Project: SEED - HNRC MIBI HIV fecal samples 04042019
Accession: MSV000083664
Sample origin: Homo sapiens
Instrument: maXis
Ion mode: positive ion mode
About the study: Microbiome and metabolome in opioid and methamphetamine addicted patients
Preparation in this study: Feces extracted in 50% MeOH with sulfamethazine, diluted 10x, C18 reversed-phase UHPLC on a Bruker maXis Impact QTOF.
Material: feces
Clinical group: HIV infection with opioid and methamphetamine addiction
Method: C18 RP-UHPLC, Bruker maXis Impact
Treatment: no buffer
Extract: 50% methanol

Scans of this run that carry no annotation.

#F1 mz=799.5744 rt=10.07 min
++++ > 50 % | 799.5715
+ ≤ 5 % | 344.7694, 625.4091, 628.4391, 681.4589, 712.3998, 738.5138

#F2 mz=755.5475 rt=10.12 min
++++ > 50 % | 755.5429
+ ≤ 5 % | 184.8825, 216.9176, 534.4825, 699.4975

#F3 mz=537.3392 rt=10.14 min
++++ > 50 % | 537.3411
+++ 20–50 % | 282.2792
++ 5–20 % | 80.9447, 281.2882, 299.3049
+ ≤ 5 % | 82.9417, 184.8870, 256.2692, 283.2823, 534.4852

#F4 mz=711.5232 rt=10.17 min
++++ > 50 % | 711.5251
+ ≤ 5 % | 175.1428, 216.9219, 252.8718, 414.2957, 454.2935, 635.5131, 692.5183, 709.1724

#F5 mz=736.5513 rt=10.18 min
++++ > 50 % | 736.5508
++ 5–20 % | 454.2911, 733.5204
+ ≤ 5 % | 436.2847, 661.5082, 669.4292, 670.4138, 718.5378, 734.5170

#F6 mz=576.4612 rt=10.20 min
++++ > 50 % | 576.4612
++ 5–20 % | 334.2355
+ ≤ 5 % | 184.8871, 242.8402, 335.2374, 348.2437, 352.2464

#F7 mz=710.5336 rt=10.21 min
++++ > 50 % | 710.5344
+++ 20–50 % | 414.3010
++ 5–20 % | 339.2667
+ ≤ 5 % | 158.0804, 175.1461, 189.1614, 213.1654, 215.1792, 229.1575, 229.1952, 239.1772, 243.2074, 257.1873, 321.2574, 415.3036, 436.2839, 454.2928, 635.5063

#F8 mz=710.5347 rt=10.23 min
++++ > 50 % | 414.2995, 710.5342
+++ 20–50 % | 339.2683
++ 5–20 % | 158.0793, 215.1780, 321.2562, 415.3029
+ ≤ 5 % | 135.1144, 201.1626, 203.1431, 211.1473, 229.1576, 229.1921, 243.2071, 304.1898, 318.2051, 340.2713, 454.2968

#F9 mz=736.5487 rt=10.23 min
++++ > 50 % | 736.5505
++ 5–20 % | 733.5189
+ ≤ 5 % | 436.2815, 454.2926, 455.2881, 476.2765, 661.5187, 662.5162, 663.5213, 718.5354, 719.5413, 732.5076, 734.5242

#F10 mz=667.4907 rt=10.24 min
++++ > 50 % | 667.4902
+++ 20–50 % | 414.2976, 664.6035
++ 5–20 % | 257.1913, 268.1898, 277.2146, 339.2752, 664.4870, 665.5912

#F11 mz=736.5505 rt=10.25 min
++++ > 50 % | 736.5507
+ ≤ 5 % | 226.9493, 415.3040, 454.2933, 455.2970, 496.3295, 661.5147, 662.5160, 718.5493, 719.5528, 733.5187

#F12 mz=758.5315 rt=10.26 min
++++ > 50 % | 758.5302
++ 5–20 % | 476.2792
+ ≤ 5 % | 226.9501, 458.2492, 477.2819, 592.5355, 643.4809, 755.4894, 756.4786, 756.5300

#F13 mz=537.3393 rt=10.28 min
++++ > 50 % | 537.3394
++ 5–20 % | 282.2813
+ ≤ 5 % | 149.0432, 281.0504, 281.2995, 381.8042, 408.7867, 499.2706

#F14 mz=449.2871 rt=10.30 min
++++ > 50 % | 449.2873
++ 5–20 % | 184.8899, 187.0365

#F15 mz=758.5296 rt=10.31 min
++++ > 50 % | 758.5314
++ 5–20 % | 476.2754, 699.5049, 700.4921
+ ≤ 5 % | 216.9202, 226.9514, 477.2820, 627.4422, 696.5975, 701.5061

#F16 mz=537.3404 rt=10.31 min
++++ > 50 % | 537.3398
++ 5–20 % | 282.2777
+ ≤ 5 % | 256.2634, 281.2971, 283.2814, 299.3052, 363.7856, 499.2697

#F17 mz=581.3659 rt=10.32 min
++++ > 50 % | 581.3655
+++ 20–50 % | 452.3625
++ 5–20 % | 453.3641
+ ≤ 5 % | 186.0619, 454.3748, 579.4838

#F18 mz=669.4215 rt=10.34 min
++++ > 50 % | 669.4169
++ 5–20 % | 339.2654, 414.2982, 667.4896, 667.7833
+ ≤ 5 % | 201.1604, 215.1762, 226.9497, 253.2048, 321.2563, 340.2660, 415.3006, 666.6179

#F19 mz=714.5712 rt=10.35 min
++++ > 50 % | 414.2971, 415.3052, 458.2644, 711.5297
+++ 20–50 % | 237.0754, 339.2667, 548.5001, 592.5229, 593.5277

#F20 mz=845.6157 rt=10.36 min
++++ > 50 % | 845.6136
++ 5–20 % | 677.5096, 678.5146
+ ≤ 5 % | 133.0834, 216.9217, 613.4569, 679.5184, 841.9178

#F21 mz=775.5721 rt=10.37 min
++++ > 50 % | 775.5710
+ ≤ 5 % | 80.9487, 355.0692, 612.4621, 771.5710, 772.5699, 773.5734, 773.6165

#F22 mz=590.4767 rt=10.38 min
++++ > 50 % | 590.4753
+++ 20–50 % | 587.5493
++ 5–20 % | 588.5502
+ ≤ 5 % | 184.8849, 216.9212, 310.3079, 348.2519, 349.2497

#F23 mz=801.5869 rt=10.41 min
++++ > 50 % | 801.5873
+ ≤ 5 % | 226.9513, 419.2636, 675.4815, 733.4573, 739.5277, 741.5332, 798.2922, 798.5294, 798.7854, 799.0270

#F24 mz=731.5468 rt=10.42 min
++++ > 50 % | 731.5452
+ ≤ 5 % | 158.9658, 226.9496, 277.2136, 419.2540, 493.3179, 675.4927, 699.4863, 728.4871, 728.5568, 728.7391, 728.9945, 729.5847

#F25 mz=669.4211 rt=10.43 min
++++ > 50 % | 669.4180
+++ 20–50 % | 667.4564, 667.7857
++ 5–20 % | 76.0386, 323.2743, 341.2807, 416.3144
+ ≤ 5 % | 213.1629, 226.9489, 241.1954, 252.1588, 342.2839, 417.3177, 612.4629, 613.4663, 666.6114

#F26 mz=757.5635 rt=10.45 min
++++ > 50 % | 757.5612
+ ≤ 5 % | 419.2560, 474.2591, 590.4683, 701.5102, 702.5090

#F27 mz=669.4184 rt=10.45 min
++++ > 50 % | 667.4545, 669.4194
+++ 20–50 % | 667.7878
++ 5–20 % | 416.3157, 612.4609
+ ≤ 5 % | 177.1247, 184.8868, 341.2776, 666.6232

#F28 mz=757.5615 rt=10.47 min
++++ > 50 % | 757.5608
+ ≤ 5 % | 341.1796, 419.2483, 531.4898, 699.4851, 700.5003, 754.5104

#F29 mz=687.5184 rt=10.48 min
++++ > 50 % | 687.5187
+ ≤ 5 % | 449.2940, 684.5306, 685.4401

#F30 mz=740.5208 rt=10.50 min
++++ > 50 % | 740.5204
+++ 20–50 % | 460.2812
++ 5–20 % | 397.2733, 419.2542, 461.2843, 679.5283, 699.5001, 700.4973, 701.5018, 702.5110, 738.5706
+ ≤ 5 % | 325.2121, 420.2561, 673.4799, 680.5225, 683.5259, 703.5048, 737.5574

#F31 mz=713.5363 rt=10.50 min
++++ > 50 % | 713.5341
+ ≤ 5 % | 673.4789, 674.4788

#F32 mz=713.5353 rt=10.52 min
++++ > 50 % | 713.5336
++ 5–20 % | 713.4459

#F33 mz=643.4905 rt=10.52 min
++++ > 50 % | 643.4910
+ ≤ 5 % | 325.2068

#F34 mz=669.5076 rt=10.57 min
++++ > 50 % | 669.5061
+ ≤ 5 % | 666.6216

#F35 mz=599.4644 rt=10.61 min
++++ > 50 % | 599.4642
+ ≤ 5 % | 80.9461, 158.9603, 218.9173, 226.9483, 355.2605, 597.3380, 597.4767

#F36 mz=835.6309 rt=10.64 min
++++ > 50 % | 835.6298
++ 5–20 % | 216.9199, 218.9196, 226.9473, 438.2900, 467.3210, 832.0572

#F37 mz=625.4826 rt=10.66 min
++++ > 50 % | 622.0294, 625.4820
+++ 20–50 % | 623.0319
++ 5–20 % | 540.0057
+ ≤ 5 % | 331.9484, 351.9596, 393.9684, 413.9748, 415.9728, 455.9892, 475.9951, 477.9856, 541.0089, 558.0217

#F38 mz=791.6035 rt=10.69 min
++++ > 50 % | 791.6030
+ ≤ 5 % | 216.9142, 226.9492, 352.9003, 788.2768

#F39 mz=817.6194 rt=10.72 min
++++ > 50 % | 817.6173
+++ 20–50 % | 760.5417
++ 5–20 % | 216.9215, 226.9492, 639.4869

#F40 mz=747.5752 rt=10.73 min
++++ > 50 % | 747.5763
+ ≤ 5 % | 226.9495, 493.3152, 494.3131, 629.4510, 744.5058

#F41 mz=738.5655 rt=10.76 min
++++ > 50 % | 738.5653
+ ≤ 5 % | 287.1895, 317.2139, 414.2949, 454.2892, 455.3006, 456.3120, 541.4208, 663.5385, 664.5255, 696.7086, 701.5134, 702.5115, 720.5554, 721.5384, 735.4961, 735.8434, 736.1661

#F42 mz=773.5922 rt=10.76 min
++++ > 50 % | 773.5924
+ ≤ 5 % | 216.9232, 287.1943, 493.3061, 541.4171, 714.5089, 764.2352, 771.5817

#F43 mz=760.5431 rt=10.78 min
++++ > 50 % | 760.5484
++ 5–20 % | 476.2762, 757.4703
+ ≤ 5 % | 226.9503, 477.2740, 701.5071, 702.5139, 758.4788

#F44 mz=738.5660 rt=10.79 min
++++ > 50 % | 738.5659
+ ≤ 5 % | 80.9480, 419.2509, 436.2798, 454.2932, 455.2922, 663.5360, 664.5348, 675.5003, 679.5312, 680.5370, 701.5089, 702.5119, 703.5119, 720.5497, 721.5560, 735.4984

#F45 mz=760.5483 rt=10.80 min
++++ > 50 % | 760.5477
++ 5–20 % | 476.2782, 701.5091, 757.4729, 758.4776
+ ≤ 5 % | 419.2507, 420.2545, 477.2795, 478.2823, 702.5179, 703.5156, 704.5408

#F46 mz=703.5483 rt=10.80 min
++++ > 50 % | 703.5494
+++ 20–50 % | 701.5106
++ 5–20 % | 419.2523, 449.2888
+ ≤ 5 % | 327.2225, 389.2545, 417.2393, 420.2549, 450.2953

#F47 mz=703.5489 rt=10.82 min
++++ > 50 % | 701.5109, 703.5482
+++ 20–50 % | 419.2537
++ 5–20 % | 420.2569, 449.2864
+ ≤ 5 % | 401.2446, 450.2896

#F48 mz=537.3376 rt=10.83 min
++++ > 50 % | 537.3401
+++ 20–50 % | 287.1943
++ 5–20 % | 282.2783, 299.1913
+ ≤ 5 % | 90.9756, 284.2971, 288.1968, 522.5206, 534.4937, 535.3210

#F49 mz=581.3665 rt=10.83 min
++++ > 50 % | 581.3667
++ 5–20 % | 287.1945
+ ≤ 5 % | 288.1979, 299.1949, 303.1436, 541.4188, 542.4273, 579.3450, 579.6693

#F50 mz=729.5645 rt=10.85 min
++++ > 50 % | 685.4367, 686.4409
+++ 20–50 % | 729.5646
++ 5–20 % | 687.4454
+ ≤ 5 % | 226.9520, 287.1985, 449.2928, 541.4238, 675.4940

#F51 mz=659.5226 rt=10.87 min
++++ > 50 % | 659.5218
+++ 20–50 % | 495.2640
++ 5–20 % | 405.2591, 439.2027, 496.2701, 551.3279, 607.3895
+ ≤ 5 % | 158.9616, 357.2787, 383.1395, 406.2658, 407.2594, 440.2161, 552.3328, 608.3940, 657.5204

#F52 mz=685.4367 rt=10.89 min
++++ > 50 % | 685.4364
+ ≤ 5 % | 685.5386

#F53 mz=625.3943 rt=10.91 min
++++ > 50 % | 622.0291
+++ 20–50 % | 623.0334, 625.3919
++ 5–20 % | 477.9875, 540.0062
+ ≤ 5 % | 226.9485, 331.9536, 393.9701, 415.9671, 455.9841, 541.0146, 558.0101, 621.9547

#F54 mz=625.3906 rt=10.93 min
++++ > 50 % | 622.0284
+++ 20–50 % | 623.0308, 625.3918
++ 5–20 % | 477.9883, 540.0050, 558.0141
+ ≤ 5 % | 226.9507, 289.9410, 331.9483, 393.9672, 455.9856, 475.9961, 541.0103

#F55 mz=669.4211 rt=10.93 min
++++ > 50 % | 669.4179
++ 5–20 % | 216.9236, 226.9495, 287.1931, 666.6156
+ ≤ 5 % | 80.9450, 667.5871

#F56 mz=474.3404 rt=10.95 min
++++ > 50 % | 474.3405
++ 5–20 % | 208.0413, 209.0463
+ ≤ 5 % | 80.9465, 210.0518, 471.3260, 472.3278

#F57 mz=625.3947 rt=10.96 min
++++ > 50 % | 622.0289
+++ 20–50 % | 623.0305, 625.3932
++ 5–20 % | 540.0081
+ ≤ 5 % | 393.9710, 413.9771, 455.9842, 475.9987, 477.9879, 478.9834, 558.0107

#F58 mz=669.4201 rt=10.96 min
++++ > 50 % | 669.4200
++ 5–20 % | 90.9747, 158.9595, 216.9199, 226.9502
+ ≤ 5 % | 323.2676, 416.3090

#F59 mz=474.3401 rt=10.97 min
++++ > 50 % | 474.3394
++ 5–20 % | 208.0411, 209.0472
+ ≤ 5 % | 210.0515

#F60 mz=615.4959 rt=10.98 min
++++ > 50 % | 615.4961
++ 5–20 % | 361.2317
+ ≤ 5 % | 301.2158, 362.2328, 613.4459, 613.5640

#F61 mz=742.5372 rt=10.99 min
++++ > 50 % | 742.5378
+++ 20–50 % | 460.2796
+ ≤ 5 % | 216.9234, 461.2836, 462.2784, 740.1707, 740.8486

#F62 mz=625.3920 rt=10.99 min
++++ > 50 % | 622.0295
+++ 20–50 % | 623.0300, 625.3934
++ 5–20 % | 477.9906, 540.0062
+ ≤ 5 % | 351.9578, 393.9725, 475.9928, 541.0110, 558.0158

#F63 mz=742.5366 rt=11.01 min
++++ > 50 % | 742.5378
++ 5–20 % | 460.2793, 461.2865
+ ≤ 5 % | 462.2755, 463.2879, 701.5158, 740.1641, 740.2344, 740.5115

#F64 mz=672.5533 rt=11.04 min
++++ > 50 % | 341.2827, 416.3166, 669.4188, 670.4257
+++ 20–50 % | 323.2726, 417.3204
++ 5–20 % | 135.1186, 175.1472, 187.1475, 203.1778, 213.1645, 215.1747, 227.1790, 287.1929, 324.2753, 342.2867, 555.4391
+ ≤ 5 % | 294.2072

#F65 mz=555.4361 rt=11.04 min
++++ > 50 % | 287.1946
+++ 20–50 % | 288.1976
++ 5–20 % | 313.2100, 555.4344
+ ≤ 5 % | 289.2003, 301.2093, 314.2184

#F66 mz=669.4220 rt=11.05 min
++++ > 50 % | 669.4205
++ 5–20 % | 287.1950, 323.2740, 341.2832, 416.3173, 417.3246, 541.4166, 542.4243
+ ≤ 5 % | 109.0994, 161.1283, 177.1245, 342.2866, 555.4355, 615.4807, 666.5925, 666.6273, 667.4207, 667.4738

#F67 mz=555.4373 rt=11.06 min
++++ > 50 % | 287.1952
++ 5–20 % | 288.1964, 355.0787, 553.5436, 555.4386
+ ≤ 5 % | 226.9569, 289.2002, 313.2078

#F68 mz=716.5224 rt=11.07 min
++++ > 50 % | 713.4456, 714.4468, 716.5242
++ 5–20 % | 316.1891, 438.2903, 460.2765, 467.3090, 541.4280

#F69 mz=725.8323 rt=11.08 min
++++ > 50 % | 725.8307
++ 5–20 % | 685.4377, 686.4479
+ ≤ 5 % | 90.9739, 226.9499, 287.1967, 710.2380, 722.2359

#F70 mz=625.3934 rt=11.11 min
++++ > 50 % | 622.0298
+++ 20–50 % | 623.0320, 625.3951
++ 5–20 % | 287.1951, 540.0071, 555.4366
+ ≤ 5 % | 331.9537, 351.9569, 393.9720, 415.9720, 455.9899, 475.9850, 477.9924, 541.0073, 558.0189

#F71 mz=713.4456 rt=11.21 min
++++ > 50 % | 713.4455
++ 5–20 % | 216.9205, 226.9499, 709.9822, 710.2238, 710.4785, 710.7444, 710.9818, 711.0858

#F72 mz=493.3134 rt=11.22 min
++++ > 50 % | 493.3119
++ 5–20 % | 158.9605
+ ≤ 5 % | 80.9441, 184.8858

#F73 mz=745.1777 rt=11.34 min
++++ > 50 % | 745.1780
++ 5–20 % | 158.9625, 226.9516, 559.5159
+ ≤ 5 % | 150.0310

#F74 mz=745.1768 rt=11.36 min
++++ > 50 % | 745.1829
++ 5–20 % | 226.9521, 327.2310, 559.5212, 609.4845, 676.4563, 703.5162, 742.5153
